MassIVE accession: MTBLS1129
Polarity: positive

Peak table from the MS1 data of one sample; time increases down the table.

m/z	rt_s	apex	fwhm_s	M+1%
275.094	60	1.1e4	3	-
432.238	60	9.7e3	3	18
319.153	60	8.9e3	2	-
470.187	60	6.7e3	3	21
399.109	60	5.7e3	3	-
359.041	60	4.9e3	4	-
229.087	60	4.7e3	3	-
292.080	60	4.7e3	2	-
232.026	60	3.9e3	5	-
275.090	61	9.8e3	4	-
300.005	61	7.8e3	4	-
233.046	61	5.8e3	4	-
198.942	61	1.6e4	1	-
77.039	61	1.3e4	1	-
297.925	61	7.2e3	1	-
280.097	61	7.2e3	1	-
432.555	61	4.2e3	1	-
385.128	62	3.1e4	6	15
429.551	62	5.0e3	4	-
170.066	62	7.0e3	6	20
165.050	62	4.4e3	5	-
635.137	62	2.4e4	5	24
327.056	62	2.1e4	6	-
689.052	62	6.7e3	5	28
673.082	62	6.3e3	5	29
484.116	63	4.6e4	4	15
318.069	63	1.7e4	4	36
130.050	63	1.2e4	5	-
298.571	63	1.2e4	5	26
308.581	63	1.1e4	3	28
538.127	63	8.8e3	4	21
275.569	63	8.4e3	4	-
409.081	63	4.8e3	5	-
217.707	63	4.8e3	3	-
337.041	63	1.8e4	5	39
355.074	63	1.2e4	5	-
353.017	63	8.1e3	5	26
267.059	63	8.0e3	3	-
319.067	63	6.3e3	3	-
338.042	63	5.9e3	7	32
269.569	63	4.5e3	3	-
328.053	63	3.8e3	4	27
334.041	63	7.3e3	4	32
327.556	63	3.9e3	5	-
394.018	63	3.8e3	5	-
412.989	63	4.5e3	5	31
271.154	65	3.9e3	3	-
165.047	66	4.3e3	55	-
159.968	67	1.4e4	77	-
158.028	67	2.3e4	180	-
128.951	68	1.4e4	218	-
257.975	69	1.1e4	7	-
130.967	69	9.6e3	84	-
175.048	70	4.5e3	4	-
195.962	71	5.5e3	51	-
158.961	73	4.6e3	24	-
236.070	74	1.8e4	3	-
153.065	74	4.8e3	5	-
231.910	74	4.1e3	2	-
290.086	75	1.6e4	5	14
136.062	75	3.0e4	5	-
154.990	76	7.5e3	163	-
316.052	76	4.0e3	77	-
110.008	76	1.6e4	76	-
348.070	77	1.2e4	6	11
255.945	77	1.0e4	16	12
236.073	78	1.9e4	4	-
257.979	78	1.2e4	10	-
298.043	79	5.6e3	54	-
236.070	80	2.0e4	4	-
173.001	80	3.9e3	58	-
255.000	80	4.2e3	3	-
239.969	81	4.3e3	10	-
236.073	81	2.0e4	4	-
218.151	81	8.8e3	23	14
257.975	82	1.2e4	5	22
239.966	83	4.0e3	11	-
255.000	85	4.0e3	3	-
258.130	86	4.1e3	9	-
322.054	87	7.0e3	8	-
306.081	87	2.5e4	7	-
159.027	88	1.3e4	7	-
284.099	88	1.3e4	6	-
482.999	88	5.9e3	6	-
370.029	88	3.8e3	7	-
574.161	88	1.3e4	4	25
412.077	88	1.0e4	6	-
229.155	88	4.9e3	2	-
258.130	88	4.1e3	3	-
135.030	88	3.9e3	6	-
368.048	88	3.8e3	2	-
220.999	89	2.4e4	6	9
429.067	89	7.9e3	7	15
119.035	89	7.0e3	7	-
193.005	89	6.7e3	4	-
269.086	89	5.9e3	7	-
559.392	89	5.2e3	3	-
237.989	89	4.6e3	7	-
154.021	89	3.9e3	7	-
353.041	89	3.1e4	6	13
371.051	89	1.1e4	7	18
88.953	91	1.8e4	2	-
285.105	91	1.4e4	2	-
77.039	91	1.3e4	2	-
198.942	91	1.2e4	1	-
299.048	91	1.1e4	2	-
188.919	91	1.1e4	1	-
318.879	91	1.0e4	2	-
448.840	91	9.1e3	2	-
231.908	91	7.9e3	13	-
88.024	91	7.8e3	24	-
151.035	91	7.7e3	2	-
100.112	91	6.6e3	1	-
220.874	91	5.9e3	2	-
368.848	91	5.5e3	2	-
297.924	91	4.8e3	2	-
254.997	92	4.2e3	3	-
239.969	93	3.9e3	2	22
236.070	94	2.0e4	3	-
236.073	94	2.1e4	4	-
158.962	99	4.5e3	11	-
128.019	100	2.9e4	23	-
173.078	100	5.4e4	5	6
255.000	100	4.5e3	4	-
239.966	101	4.1e3	7	-
257.979	101	1.3e4	28	-
291.964	102	4.1e3	50	-
236.073	102	1.9e4	4	-
162.008	103	6.8e3	52	-
273.955	103	2.8e4	50	-
236.070	103	1.9e4	9	-
289.927	103	5.9e3	50	-
254.997	103	5.2e3	3	-
130.017	103	4.3e3	48	-
108.536	103	5.5e3	50	-
145.001	103	5.2e3	53	-
204.045	103	4.4e3	50	-
308.955	103	3.9e3	20	-
220.023	103	1.3e4	49	-
290.944	103	1.3e4	49	-
274.965	103	5.2e3	50	-
338.948	103	3.9e3	48	-
185.559	103	3.8e3	53	-
118.122	104	1.0e4	48	8
203.034	104	2.1e4	51	-
160.987	105	1.7e4	52	-
187.056	105	1.4e4	51	-
79.018	106	1.2e4	52	-
334.029	106	5.0e3	3	-
293.075	106	7.7e3	4	14
387.710	106	4.2e3	3	41
375.114	106	3.9e3	3	15
188.066	107	4.5e4	3	7
134.118	107	2.0e4	7	-
275.073	107	9.8e3	4	-
239.966	107	4.1e3	3	-
159.027	107	4.5e3	3	-
250.080	107	4.9e3	2	-
350.658	108	5.4e3	3	-
350.662	108	5.4e3	3	-
920.277	108	4.8e3	3	73
258.130	108	4.0e3	7	-
285.667	109	7.1e3	3	33
412.255	109	7.0e3	3	-
570.325	109	4.3e3	3	32
167.012	110	8.5e3	50	-
192.065	110	7.2e3	3	-
246.206	110	4.6e3	3	-
146.058	110	4.0e3	2	-
209.091	110	3.9e3	3	-
257.975	110	1.2e4	3	-
603.262	111	4.7e3	3	-
239.969	111	4.5e3	5	-
321.108	111	4.1e3	3	28
351.165	111	4.2e3	2	32
630.082	112	3.8e4	2	18
327.060	112	2.3e4	2	24
280.674	112	1.6e4	2	29
668.031	112	1.6e4	2	-
334.520	112	1.1e4	2	-
271.670	112	9.9e3	3	46
652.061	112	6.8e3	2	-
299.647	112	6.1e3	2	31
397.016	112	5.9e3	2	32
383.011	112	5.0e3	3	-
346.033	112	2.7e4	2	22
653.111	112	2.5e4	2	17
542.068	112	2.4e4	2	14
355.038	112	2.1e4	2	23
136.062	112	1.8e4	3	-
560.341	112	1.3e4	3	24
582.320	112	8.4e3	2	-
388.011	112	7.3e3	2	-
278.071	112	7.2e3	1	30
338.048	112	7.1e3	2	36
375.551	112	5.5e3	2	26
330.058	112	4.3e3	3	-
112.050	113	2.1e4	3	-
556.003	113	8.6e3	2	-
363.034	113	5.3e3	2	27
324.059	113	4.8e3	2	-
268.103	113	4.5e3	2	-
405.009	113	4.3e3	2	62
152.056	113	4.7e4	2	-
669.106	113	4.6e4	2	17
354.030	113	2.6e4	2	25
286.144	113	2.0e4	2	15
335.057	113	9.6e3	2	29
518.056	113	7.4e3	2	17
153.040	113	4.6e3	2	-
479.580	113	2.7e4	2	35
707.052	113	7.3e3	2	24
490.569	113	4.5e3	2	43
498.554	114	1.5e4	2	46
310.176	114	7.0e3	7	20
487.580	114	6.7e3	3	37
517.529	114	5.7e3	2	-
738.370	114	4.9e3	2	34
506.550	114	4.9e3	2	33
263.071	114	1.8e4	3	-
234.062	114	7.1e3	3	-
716.391	114	6.8e3	2	-
254.161	114	4.1e3	2	-
486.286	114	4.0e3	3	-
654.096	114	1.8e4	2	21
131.049	114	1.2e4	2	-
188.068	114	1.1e4	3	-
453.065	114	7.9e3	3	20
487.039	114	5.8e3	3	-
468.068	114	4.5e3	5	-
272.021	114	4.3e3	3	-
117.056	114	4.3e3	3	-
935.122	114	3.9e3	2	-
95.049	114	4.5e4	3	6
118.066	114	4.1e4	3	-
369.114	114	3.7e4	3	17
120.337	114	2.9e4	2	-
149.060	114	2.7e4	3	10
102.046	114	1.8e4	2	-
91.054	114	1.7e4	2	8
119.072	114	1.4e4	3	-
267.029	114	1.4e4	3	11
333.991	114	1.2e4	3	-
204.035	114	1.0e4	3	-
302.000	114	9.9e3	3	12
572.138	114	9.6e3	2	-
93.070	114	9.1e3	3	11
77.038	114	7.7e3	3	-
245.061	114	6.3e3	3	-
391.093	114	5.2e3	2	-
534.192	114	5.1e3	2	30
692.038	114	4.8e3	2	-
233.552	114	3.9e3	2	-
369.110	115	3.8e4	3	17
279.092	115	7.7e3	81	-
352.000	115	4.3e3	3	-
550.115	115	9.7e3	2	18
491.582	115	7.0e3	3	37
510.560	115	4.2e3	3	44
447.595	115	4.0e3	2	-
439.596	115	8.2e3	2	-
458.573	115	4.7e3	2	-
592.606	115	3.9e3	3	-
294.537	115	3.9e3	2	-
589.138	116	2.4e4	2	21
573.143	116	1.6e4	2	22
306.050	116	1.2e4	2	23
314.048	116	7.1e3	2	-
476.036	116	5.5e3	2	-
363.554	116	4.2e3	3	66
462.101	116	8.6e3	2	17
479.290	116	6.7e3	2	58
459.068	116	4.1e3	3	-
315.055	116	4.1e3	2	-
367.151	116	3.4e4	2	15
336.069	116	2.4e4	2	12
440.091	116	8.9e3	2	36
298.115	116	8.8e3	1	-
357.249	116	4.7e3	2	-
490.279	116	4.5e3	2	63
472.282	117	1.3e4	2	48
244.165	117	4.5e3	3	-
483.274	117	1.2e4	2	51
285.169	117	7.6e3	3	38
308.687	117	4.8e3	2	59
467.058	117	4.3e3	2	-
448.086	117	4.3e3	2	31
441.216	117	3.9e3	2	41
364.705	117	6.6e3	2	17
478.573	117	4.4e3	2	-
240.102	118	1.0e4	2	20
386.689	118	4.3e3	3	77
751.384	118	4.0e3	2	33
136.062	118	2.2e4	2	-
398.177	118	3.9e3	2	-
342.166	118	3.9e3	3	-
488.235	118	5.0e4	2	17
263.596	118	1.0e4	2	24
574.127	119	3.4e4	2	19
306.542	119	1.1e4	2	25
305.086	119	9.9e3	2	14
612.075	119	5.1e3	3	-
315.546	119	4.1e3	2	-
552.734	119	4.1e3	2	-
328.697	119	9.2e3	2	38
430.206	119	6.9e3	3	-
590.126	119	6.1e3	2	-
452.094	119	5.4e3	2	38
419.213	119	4.8e3	2	37
509.221	119	2.2e4	2	44
408.221	119	1.8e4	2	34
487.238	119	1.5e4	2	36
498.230	119	8.9e3	2	55
465.706	119	5.6e3	2	45
265.080	119	5.6e3	3	-
427.194	119	4.8e3	2	40
506.215	119	4.1e3	2	-
520.210	120	4.7e3	2	47
370.540	120	4.6e3	3	42
237.087	120	4.7e3	1	-
600.344	120	8.0e3	2	30
601.768	120	5.3e3	2	-
565.779	120	4.7e3	3	76
612.758	120	3.9e3	2	-
546.805	121	2.0e4	2	59
377.522	121	8.1e3	2	57
88.954	121	2.2e4	3	-
198.941	121	1.4e4	2	-
318.880	121	1.1e4	2	-
88.023	121	9.7e3	1	-
141.000	121	9.6e3	29	-
77.038	121	7.4e3	2	-
280.099	121	6.1e3	1	-
558.290	121	5.9e3	1	-
297.925	121	4.6e3	3	-
100.112	121	4.3e3	2	-
381.701	121	2.0e4	2	31
257.979	121	1.1e4	6	-
236.070	121	6.3e3	3	-
374.879	121	5.5e3	2	-
394.220	122	4.4e3	2	46
348.104	122	5.8e3	2	-
427.222	122	3.9e3	1	-
202.014	123	6.1e3	120	-
274.965	123	4.1e3	29	-
324.681	123	4.5e3	3	39
472.240	123	2.6e4	2	19
255.598	123	5.4e3	3	-
324.677	123	4.1e3	3	43
165.046	123	4.1e3	11	-
257.975	124	1.1e4	4	-
495.261	124	4.9e3	2	-
360.201	125	1.8e4	2	59
318.165	125	7.6e3	2	31
539.797	125	4.8e3	2	56
279.092	126	6.6e3	10	-
239.969	126	6.1e3	4	-
403.717	126	5.7e3	2	53
272.936	126	5.7e3	2	-
138.541	127	3.8e3	2	-
220.117	127	5.1e4	2	-
258.064	127	1.7e4	1	-
279.168	127	1.6e4	2	30
195.121	127	1.0e4	2	-
233.077	127	6.5e3	2	-
299.091	127	5.9e3	2	-
317.102	127	5.6e3	2	-
150.050	127	4.5e3	2	-
252.074	129	1.8e4	2	-
409.171	129	8.5e3	2	39
413.204	129	5.9e3	3	-
424.194	129	1.8e4	3	45
803.412	129	4.7e3	2	36
402.211	129	4.4e3	2	45
450.262	129	1.2e4	2	43
247.128	129	9.7e3	2	11
461.251	129	4.4e3	2	43
70.013	130	5.8e3	117	-
218.151	130	5.2e3	83	-
267.169	130	5.7e3	2	-
533.329	130	4.3e3	2	27
506.461	131	4.4e3	2	-
139.018	132	1.3e4	123	-
408.885	132	7.8e3	2	63
298.044	132	4.0e3	9	-
257.979	132	1.0e4	40	-
207.110	132	6.4e3	3	-
128.019	132	2.0e4	113	-
239.966	132	6.8e3	8	-
118.122	132	6.2e3	22	-
220.023	133	5.8e3	24	-
403.559	133	4.2e3	3	-
646.318	133	4.0e3	3	51
232.154	133	4.4e4	2	10
297.170	133	9.2e3	3	31
417.244	134	3.6e4	2	16
217.101	134	6.2e3	2	-
372.707	134	4.1e3	2	-
384.184	134	3.8e3	1	39
365.213	134	2.4e4	3	38
